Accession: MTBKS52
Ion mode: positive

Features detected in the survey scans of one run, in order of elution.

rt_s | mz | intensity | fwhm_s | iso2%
902 | 565.550 | 2.8e1 | 13 | -
902 | 567.562 | 2.3e1 | 5 | -
902 | 559.362 | 1.8e1 | 4 | -
902 | 625.648 | 1.7e1 | 3 | -
902 | 659.625 | 1.4e1 | 4 | -
903 | 492.454 | 3.9e1 | 11 | -
903 | 574.532 | 3.6e1 | 12 | -
903 | 596.606 | 3.3e1 | 6 | -
903 | 633.621 | 2.4e1 | 3 | -
903 | 507.263 | 2.3e1 | 7 | -
903 | 507.464 | 1.6e1 | 5 | -
903 | 188.983 | 1.5e1 | 3 | -
903 | 620.613 | 4.4e1 | 18 | -
903 | 544.495 | 3.4e1 | 5 | -
903 | 535.496 | 3.1e1 | 7 | -
903 | 311.256 | 2.4e1 | 9 | -
903 | 688.684 | 1.8e1 | 9 | -
903 | 505.458 | 1.8e1 | 4 | -
903 | 110.516 | 1.4e1 | 7 | -
903 | 469.450 | 1.1e1 | 4 | -
903 | 282.271 | 1.1e1 | 5 | -
904 | 142.991 | 4.6e1 | 16 | -
904 | 506.256 | 3.8e1 | 17 | -
904 | 607.598 | 2.4e1 | 5 | -
904 | 102.509 | 1.5e1 | 19 | -
904 | 566.558 | 6.7e1 | 6 | -
904 | 592.586 | 5.6e1 | 4 | -
904 | 509.492 | 3.7e1 | 7 | -
904 | 494.803 | 2.7e1 | 5 | -
904 | 537.193 | 2.5e1 | 4 | -
904 | 167.991 | 1.4e1 | 5 | -
905 | 484.484 | 3.0e1 | 4 | -
905 | 313.902 | 2.9e1 | 11 | -
905 | 527.227 | 2.6e1 | 6 | -
905 | 137.967 | 2.5e1 | 9 | -
905 | 109.517 | 1.2e1 | 5 | -
905 | 272.885 | 1.1e1 | 5 | -
905 | 468.457 | 3.1e1 | 7 | -
905 | 533.488 | 2.5e1 | 7 | -
905 | 573.524 | 1.9e1 | 3 | -
906 | 564.550 | 5.8e1 | 6 | -
906 | 512.514 | 5.1e1 | 11 | -
906 | 532.491 | 3.9e1 | 9 | -
906 | 572.533 | 3.9e1 | 8 | -
906 | 596.594 | 3.4e1 | 6 | -
906 | 466.444 | 3.0e1 | 5 | -
906 | 470.473 | 2.6e1 | 3 | -
906 | 617.593 | 2.0e1 | 5 | -
906 | 124.961 | 1.2e1 | 5 | -
906 | 622.621 | 5.1e1 | 3 | -
906 | 482.473 | 4.9e1 | 24 | -
906 | 646.641 | 3.1e1 | 6 | -
906 | 624.641 | 2.8e1 | 11 | -
906 | 662.649 | 2.7e1 | 4 | -
906 | 664.681 | 2.5e1 | 5 | -
906 | 631.611 | 1.9e1 | 11 | -
906 | 302.900 | 1.8e1 | 3 | -
906 | 651.653 | 1.6e1 | 4 | -
907 | 511.502 | 3.4e1 | 6 | -
907 | 100.958 | 2.9e1 | 9 | -
907 | 603.558 | 2.2e1 | 3 | -
907 | 647.616 | 2.0e1 | 4 | -
907 | 499.498 | 1.7e1 | 3 | -
907 | 645.604 | 1.3e1 | 4 | -
907 | 485.494 | 1.2e1 | 6 | -
907 | 138.981 | 5.0e1 | 8 | -
907 | 610.632 | 4.4e1 | 5 | -
907 | 539.201 | 4.3e1 | 11 | -
907 | 558.500 | 2.9e1 | 5 | -
907 | 674.664 | 2.7e1 | 6 | -
907 | 495.472 | 2.6e1 | 13 | -
907 | 514.535 | 2.6e1 | 3 | -
907 | 686.645 | 2.2e1 | 4 | -
907 | 454.432 | 2.1e1 | 8 | -
907 | 589.561 | 2.1e1 | 6 | -
907 | 519.479 | 1.7e1 | 4 | -
907 | 672.643 | 1.7e1 | 5 | -
907 | 656.617 | 1.6e1 | 5 | -
907 | 112.966 | 1.6e1 | 5 | -
907 | 457.340 | 1.3e1 | 11 | -
907 | 700.682 | 1.2e1 | 3 | -
907 | 187.985 | 1.2e1 | 8 | -
908 | 145.960 | 6.1e1 | 5 | -
908 | 634.624 | 4.4e1 | 8 | -
908 | 553.547 | 3.3e1 | 7 | -
908 | 549.517 | 3.1e1 | 4 | -
908 | 567.575 | 3.1e1 | 7 | -
908 | 114.016 | 3.0e1 | 41 | -
908 | 167.987 | 1.8e1 | 6 | -
908 | 188.980 | 1.7e1 | 3 | -
908 | 493.467 | 1.6e1 | 5 | -
908 | 702.666 | 1.4e1 | 5 | -
908 | 306.897 | 1.4e1 | 6 | -
908 | 494.478 | 5.6e1 | 7 | -
908 | 165.993 | 5.5e1 | 10 | -
908 | 515.346 | 2.8e1 | 5 | -
908 | 575.543 | 2.5e1 | 4 | -
908 | 619.600 | 2.4e1 | 13 | -
908 | 530.477 | 2.2e1 | 6 | -
908 | 478.438 | 2.1e1 | 5 | -
908 | 270.097 | 1.3e1 | 2 | -
909 | 144.985 | 6.4e1 | 5 | -
909 | 142.994 | 4.8e1 | 7 | -
909 | 630.587 | 3.4e1 | 3 | -
909 | 586.540 | 3.2e1 | 5 | -
909 | 117.962 | 3.2e1 | 18 | -
909 | 154.969 | 3.1e1 | 4 | -
909 | 554.438 | 2.9e1 | 11 | -
909 | 183.964 | 2.6e1 | 10 | -
909 | 541.554 | 2.4e1 | 5 | -
909 | 666.672 | 2.2e1 | 4 | -
909 | 469.452 | 1.9e1 | 3 | -
909 | 111.277 | 1.3e1 | 10 | -
909 | 548.513 | 6.6e1 | 3 | -
909 | 568.574 | 5.0e1 | 6 | -
909 | 632.613 | 4.2e1 | 14 | -
909 | 541.212 | 2.1e1 | 5 | -
909 | 663.654 | 1.8e1 | 8 | -
909 | 486.493 | 1.7e1 | 3 | -
909 | 692.695 | 1.4e1 | 5 | -
910 | 592.576 | 6.0e1 | 5 | -
910 | 620.612 | 5.1e1 | 4 | -
910 | 313.908 | 3.8e1 | 9 | -
910 | 624.632 | 3.0e1 | 6 | -
910 | 156.992 | 2.9e1 | 7 | -
910 | 635.635 | 2.8e1 | 10 | -
910 | 313.267 | 2.3e1 | 3 | -
910 | 224.989 | 2.3e1 | 3 | -
910 | 105.959 | 1.1e1 | 6 | -
910 | 576.550 | 6.4e1 | 13 | -
910 | 590.566 | 5.4e1 | 19 | -
910 | 101.508 | 5.0e1 | 33 | -
910 | 664.667 | 3.8e1 | 7 | -
910 | 544.497 | 3.6e1 | 5 | -
910 | 535.503 | 3.4e1 | 11 | -
910 | 137.969 | 2.7e1 | 3 | -
910 | 528.549 | 2.6e1 | 11 | -
910 | 505.458 | 1.3e1 | 4 | -
910 | 304.895 | 1.2e1 | 3 | -
911 | 606.595 | 6.3e1 | 15 | -
911 | 594.594 | 5.5e1 | 6 | -
911 | 138.978 | 5.3e1 | 28 | -
911 | 580.575 | 5.2e1 | 8 | -
911 | 532.486 | 5.2e1 | 16 | -
911 | 101.011 | 4.2e1 | 28 | -
911 | 480.450 | 4.1e1 | 10 | -
911 | 163.994 | 2.7e1 | 6 | -
911 | 541.200 | 2.2e1 | 4 | -
911 | 629.602 | 1.3e1 | 5 | -
911 | 506.475 | 5.6e1 | 7 | -
911 | 646.619 | 3.4e1 | 4 | -
911 | 660.644 | 3.3e1 | 8 | -
911 | 521.492 | 3.3e1 | 14 | -
911 | 158.966 | 2.5e1 | 4 | -
911 | 103.957 | 2.0e1 | 14 | -
911 | 287.903 | 1.2e1 | 5 | -
912 | 588.558 | 4.8e1 | 14 | -
912 | 484.473 | 3.5e1 | 5 | -
912 | 510.401 | 2.4e1 | 5 | -
912 | 670.620 | 1.8e1 | 4 | -
912 | 136.025 | 1.2e1 | 3 | -
912 | 496.484 | 6.7e1 | 35 | -
912 | 648.640 | 4.7e1 | 5 | -
912 | 565.562 | 4.0e1 | 6 | -
912 | 241.887 | 3.7e1 | 10 | -
912 | 511.512 | 3.1e1 | 16 | -
912 | 674.646 | 2.9e1 | 4 | -
912 | 614.563 | 2.8e1 | 9 | -
912 | 647.439 | 1.1e1 | 5 | -
913 | 113.966 | 6.1e1 | 37 | -
913 | 165.994 | 5.4e1 | 3 | -
913 | 582.587 | 5.0e1 | 4 | -
913 | 525.517 | 4.3e1 | 5 | -
913 | 609.615 | 3.6e1 | 5 | -
913 | 569.592 | 3.0e1 | 3 | -
913 | 481.453 | 2.4e1 | 4 | -
913 | 113.520 | 1.9e1 | 7 | -
913 | 100.013 | 6.8e1 | 40 | -
913 | 507.262 | 5.3e1 | 4 | -
913 | 537.517 | 4.0e1 | 4 | -
913 | 468.454 | 3.9e1 | 10 | -
913 | 662.667 | 3.9e1 | 6 | -
913 | 650.654 | 3.7e1 | 4 | -
913 | 658.633 | 3.2e1 | 4 | -
913 | 581.592 | 3.1e1 | 6 | -
913 | 678.697 | 2.2e1 | 8 | -
913 | 125.972 | 1.7e1 | 9 | -
914 | 549.518 | 3.6e1 | 4 | -
914 | 533.482 | 2.3e1 | 5 | -
914 | 702.683 | 2.1e1 | 2 | -
914 | 282.902 | 1.6e1 | 6 | -
915 | 580.584 | 6.2e1 | 10 | -
915 | 165.992 | 4.7e1 | 4 | -
915 | 535.511 | 3.6e1 | 10 | -
915 | 465.267 | 3.5e1 | 4 | -
915 | 100.961 | 2.6e1 | 9 | -
915 | 137.963 | 2.3e1 | 11 | -
915 | 714.681 | 1.2e1 | 3 | -
915 | 140.958 | 2.8e1 | 5 | -
915 | 117.959 | 2.6e1 | 4 | -
915 | 575.550 | 2.5e1 | 5 | -
915 | 478.440 | 2.3e1 | 5 | -
916 | 593.592 | 3.3e1 | 4 | -
916 | 542.554 | 2.8e1 | 8 | -
916 | 643.587 | 1.9e1 | 7 | -
916 | 103.959 | 1.8e1 | 11 | -
916 | 112.124 | 1.0e1 | 5 | -
916 | 618.593 | 5.9e1 | 13 | -
916 | 494.476 | 5.4e1 | 4 | -
916 | 245.880 | 3.4e1 | 9 | -
916 | 686.657 | 2.1e1 | 4 | -
917 | 146.985 | 3.2e1 | 5 | -
917 | 470.474 | 2.9e1 | 5 | -
917 | 539.191 | 2.8e1 | 5 | -
917 | 652.670 | 2.8e1 | 5 | -
917 | 497.492 | 2.5e1 | 13 | -
917 | 637.649 | 1.8e1 | 3 | -
917 | 715.678 | 1.3e1 | 5 | -
917 | 554.560 | 6.5e1 | 7 | -
917 | 638.651 | 3.9e1 | 7 | -
917 | 509.501 | 2.8e1 | 7 | -
917 | 607.592 | 2.7e1 | 4 | -
917 | 672.651 | 2.4e1 | 5 | -
917 | 598.639 | 2.0e1 | 3 | -
917 | 556.580 | 1.6e1 | 4 | -
917 | 274.908 | 1.2e1 | 4 | -
918 | 582.592 | 4.9e1 | 7 | -
918 | 634.618 | 4.5e1 | 7 | -
918 | 660.632 | 4.4e1 | 3 | -
918 | 146.983 | 4.2e1 | 19 | -
918 | 547.507 | 3.1e1 | 6 | -
918 | 673.649 | 2.2e1 | 9 | -
918 | 704.680 | 1.5e1 | 4 | -
918 | 519.145 | 6.8e1 | 5 | -
918 | 560.513 | 5.4e1 | 4 | -
918 | 494.465 | 4.9e1 | 3 | -
918 | 616.585 | 4.9e1 | 7 | -
918 | 650.663 | 4.6e1 | 7 | -
918 | 165.989 | 4.2e1 | 4 | -
918 | 511.498 | 3.2e1 | 8 | -
918 | 593.579 | 3.2e1 | 8 | -
918 | 521.148 | 3.0e1 | 3 | -
918 | 628.581 | 2.8e1 | 11 | -
918 | 570.478 | 2.3e1 | 2 | -
918 | 481.453 | 2.1e1 | 5 | -
918 | 469.458 | 1.6e1 | 3 | -
919 | 569.195 | 6.6e1 | 4 | -
919 | 582.211 | 6.2e1 | 4 | -
919 | 512.522 | 5.6e1 | 11 | -
919 | 556.172 | 4.4e1 | 4 | -
919 | 570.191 | 4.3e1 | 3 | -
919 | 553.549 | 3.9e1 | 6 | -
919 | 644.618 | 3.8e1 | 9 | -
919 | 593.278 | 3.8e1 | 3 | -
919 | 577.103 | 3.8e1 | 3 | -
919 | 558.505 | 3.2e1 | 8 | -
919 | 528.540 | 3.1e1 | 6 | -
919 | 494.824 | 2.3e1 | 4 | -
919 | 286.905 | 1.7e1 | 8 | -
919 | 558.176 | 1.5e1 | 3 | -
919 | 506.475 | 4.3e1 | 4 | -
919 | 484.486 | 4.2e1 | 10 | -
919 | 492.454 | 3.9e1 | 14 | -
919 | 572.516 | 3.8e1 | 4 | -
919 | 355.065 | 3.5e1 | 3 | -
919 | 224.991 | 2.3e1 | 5 | -
919 | 703.692 | 1.9e1 | 4 | -
919 | 101.965 | 1.7e1 | 15 | -
919 | 464.433 | 1.7e1 | 5 | -
919 | 641.605 | 1.6e1 | 4 | -
919 | 254.892 | 1.4e1 | 4 | -
920 | 142.990 | 5.1e1 | 20 | -
920 | 565.554 | 4.6e1 | 13 | -
920 | 539.538 | 4.2e1 | 3 | -
920 | 662.651 | 3.6e1 | 5 | -
920 | 485.480 | 1.7e1 | 8 | -
920 | 560.508 | 6.0e1 | 4 | -
920 | 658.625 | 4.2e1 | 6 | -
920 | 609.623 | 3.3e1 | 7 | -
920 | 542.568 | 3.1e1 | 3 | -
920 | 547.502 | 3.0e1 | 4 | -
920 | 633.621 | 2.9e1 | 8 | -
920 | 513.520 | 2.8e1 | 5 | -
920 | 313.905 | 2.3e1 | 8 | -
920 | 679.686 | 1.8e1 | 3 | -
921 | 165.993 | 4.4e1 | 8 | -
921 | 241.889 | 3.6e1 | 4 | -
921 | 623.636 | 3.5e1 | 11 | -
921 | 500.516 | 3.2e1 | 6 | -
921 | 492.444 | 3.1e1 | 3 | -
921 | 245.877 | 2.6e1 | 5 | -
921 | 117.964 | 2.6e1 | 10 | -
921 | 533.496 | 2.4e1 | 4 | -
921 | 640.578 | 2.0e1 | 7 | -
921 | 178.989 | 2.0e1 | 4 | -
921 | 700.684 | 2.0e1 | 4 | -
921 | 696.620 | 1.9e1 | 6 | -
921 | 258.891 | 1.7e1 | 4 | -
921 | 498.499 | 6.1e1 | 11 | -
921 | 243.890 | 6.0e1 | 7 | -
921 | 574.533 | 6.0e1 | 13 | -
921 | 563.536 | 4.1e1 | 8 | -
921 | 518.468 | 3.6e1 | 10 | -
921 | 686.664 | 3.3e1 | 7 | -
921 | 480.445 | 3.3e1 | 4 | -
921 | 631.609 | 3.0e1 | 4 | -
921 | 519.472 | 2.3e1 | 9 | -
921 | 430.445 | 1.2e1 | 6 | -
922 | 505.251 | 5.7e1 | 6 | -
922 | 676.670 | 4.4e1 | 3 | -
922 | 537.525 | 3.6e1 | 4 | -
922 | 597.623 | 2.7e1 | 10 | -
922 | 702.685 | 2.0e1 | 4 | -
922 | 464.425 | 1.5e1 | 4 | -
922 | 145.956 | 6.4e1 | 13 | -
922 | 494.473 | 5.0e1 | 7 | -
922 | 664.662 | 3.7e1 | 5 | -
922 | 589.553 | 3.3e1 | 12 | -
922 | 619.588 | 3.1e1 | 5 | -
922 | 465.274 | 2.3e1 | 5 | -
923 | 575.535 | 3.3e1 | 8 | -
923 | 583.605 | 2.9e1 | 8 | -
923 | 102.506 | 1.5e1 | 4 | -
923 | 669.600 | 1.3e1 | 4 | -
923 | 520.487 | 6.6e1 | 14 | -
923 | 383.277 | 3.9e1 | 3 | -
923 | 621.624 | 3.7e1 | 6 | -
923 | 509.492 | 3.5e1 | 16 | -
923 | 607.602 | 3.3e1 | 6 | -
923 | 561.519 | 2.7e1 | 6 | -
923 | 478.439 | 1.8e1 | 4 | -
923 | 185.986 | 1.8e1 | 9 | -
923 | 515.538 | 1.1e1 | 4 | -
924 | 632.608 | 5.7e1 | 8 | -
924 | 706.718 | 1.9e1 | 4 | -
924 | 572.523 | 4.4e1 | 5 | -
924 | 103.957 | 2.3e1 | 5 | -
925 | 453.794 | 2.8e1 | 4 | -
925 | 100.962 | 2.5e1 | 3 | -
925 | 512.521 | 6.3e1 | 5 | -
925 | 586.537 | 5.1e1 | 9 | -
925 | 142.993 | 5.0e1 | 4 | -
925 | 591.571 | 4.4e1 | 6 | -
925 | 595.605 | 3.8e1 | 7 | -
925 | 541.560 | 3.4e1 | 5 | -
925 | 642.587 | 3.3e1 | 4 | -
925 | 631.594 | 2.6e1 | 6 | -
925 | 691.681 | 2.3e1 | 3 | -
925 | 665.685 | 2.1e1 | 7 | -
925 | 452.410 | 1.6e1 | 4 | -
926 | 506.470 | 5.9e1 | 9 | -
926 | 532.484 | 5.2e1 | 6 | -
926 | 482.477 | 4.3e1 | 7 | -
926 | 480.461 | 3.7e1 | 11 | -
926 | 547.511 | 3.2e1 | 5 | -
926 | 325.273 | 2.0e1 | 6 | -
926 | 156.993 | 1.9e1 | 8 | -
926 | 529.243 | 1.8e1 | 4 | -
926 | 650.656 | 6.6e1 | 7 | -
926 | 525.528 | 3.5e1 | 6 | -
926 | 599.532 | 1.9e1 | 7 | -
927 | 520.494 | 6.3e1 | 8 | -
927 | 658.638 | 4.5e1 | 5 | -
927 | 165.990 | 4.1e1 | 16 | -
927 | 644.612 | 4.1e1 | 3 | -
927 | 652.666 | 4.1e1 | 4 | -
927 | 453.787 | 2.8e1 | 3 | -
927 | 557.584 | 1.0e1 | 4 | -
927 | 383.282 | 5.5e1 | 5 | -
927 | 674.652 | 4.1e1 | 14 | -
927 | 676.666 | 3.6e1 | 6 | -
927 | 313.909 | 2.3e1 | 7 | -
927 | 507.475 | 2.3e1 | 8 | -
927 | 584.622 | 2.2e1 | 3 | -
927 | 541.194 | 1.4e1 | 5 | -
927 | 707.715 | 1.2e1 | 2 | -
928 | 664.676 | 3.8e1 | 4 | -
928 | 541.549 | 3.2e1 | 4 | -
928 | 504.458 | 2.3e1 | 10 | -
928 | 712.671 | 1.6e1 | 5 | -
928 | 596.612 | 6.2e1 | 14 | -
928 | 484.491 | 4.9e1 | 20 | -
928 | 146.980 | 4.5e1 | 14 | -
928 | 649.653 | 3.5e1 | 3 | -
928 | 514.529 | 3.1e1 | 4 | -
928 | 557.487 | 1.5e1 | 5 | -
928 | 224.994 | 1.5e1 | 3 | -
928 | 105.955 | 1.1e1 | 8 | -
929 | 582.596 | 6.1e1 | 5 | -
929 | 555.567 | 4.5e1 | 19 | -
930 | 505.250 | 3.6e1 | 6 | -
930 | 678.686 | 3.4e1 | 11 | -
930 | 670.625 | 2.8e1 | 10 | -
930 | 675.651 | 2.5e1 | 4 | -
930 | 494.825 | 1.9e1 | 6 | -
930 | 632.600 | 5.8e1 | 4 | -
930 | 660.644 | 4.4e1 | 8 | -
930 | 633.621 | 4.0e1 | 7 | -
930 | 672.641 | 3.1e1 | 12 | -
930 | 471.331 | 3.0e1 | 7 | -
